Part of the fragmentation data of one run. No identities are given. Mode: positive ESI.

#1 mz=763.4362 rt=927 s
strong (>30%): 682.358 681.279 530.207 683.432
medium (5-30%): 549.404 548.320 414.009 412.897 548.084 531.280

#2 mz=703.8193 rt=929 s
strong (>30%): 388.983 673.561 672.536 397.178 311.959 620.241 685.428 576.256 226.960 505.272

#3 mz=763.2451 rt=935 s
strong (>30%): 683.419 682.372 548.410 744.678 664.366 663.349 704.366 378.928 530.334
medium (5-30%): 681.374

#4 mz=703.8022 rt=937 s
strong (>30%): 621.212 622.321 672.504 620.257
medium (5-30%): 461.191 282.928 565.148 419.047 569.210 626.459

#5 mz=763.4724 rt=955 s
strong (>30%): 682.280 682.081 683.311 682.672 683.479 283.038 743.555 480.314 718.397 685.397

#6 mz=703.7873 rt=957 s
strong (>30%): 266.084 307.209 418.917 569.324 656.522 702.149 347.960 570.367 366.147 382.178

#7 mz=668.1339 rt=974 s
strong (>30%): 587.359 586.274
medium (5-30%): 588.427

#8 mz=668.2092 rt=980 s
strong (>30%): 587.268 586.338 588.446 587.529 384.930
medium (5-30%): 339.053 266.959 598.241 418.991 470.272

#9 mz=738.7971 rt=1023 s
strong (>30%): 558.420 576.399 276.148
medium (5-30%): 560.405 559.554 259.117 559.328 277.205 577.471 560.541

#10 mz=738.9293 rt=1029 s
strong (>30%): 558.421 276.069 559.444 576.463
medium (5-30%): 259.152 560.428 577.427 561.389 300.126 277.135

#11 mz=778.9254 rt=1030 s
strong (>30%): 497.169 496.238 598.489 498.215 616.543 761.458 617.653 599.421 760.446
medium (5-30%): 759.596

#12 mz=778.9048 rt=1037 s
strong (>30%): 496.194 616.527 760.689 759.514 348.112 743.617 720.397 524.196 760.241
medium (5-30%): 679.366

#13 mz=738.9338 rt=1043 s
strong (>30%): 558.415 559.359
medium (5-30%): 276.049 259.131 560.404 576.308 576.514 277.333 300.181 577.481

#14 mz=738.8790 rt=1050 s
strong (>30%): 558.401 276.109 559.353
medium (5-30%): 560.385 576.421 623.366 294.049 381.022 561.488 277.107

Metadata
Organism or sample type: Fungi
Acquired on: amaZon X
Preparation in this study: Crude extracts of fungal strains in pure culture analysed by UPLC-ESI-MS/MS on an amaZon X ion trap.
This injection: setting: root endosphere isolate; material: crude extract of pure fungal culture; method: UPLC-ESI-MS/MS, amaZon X
Title: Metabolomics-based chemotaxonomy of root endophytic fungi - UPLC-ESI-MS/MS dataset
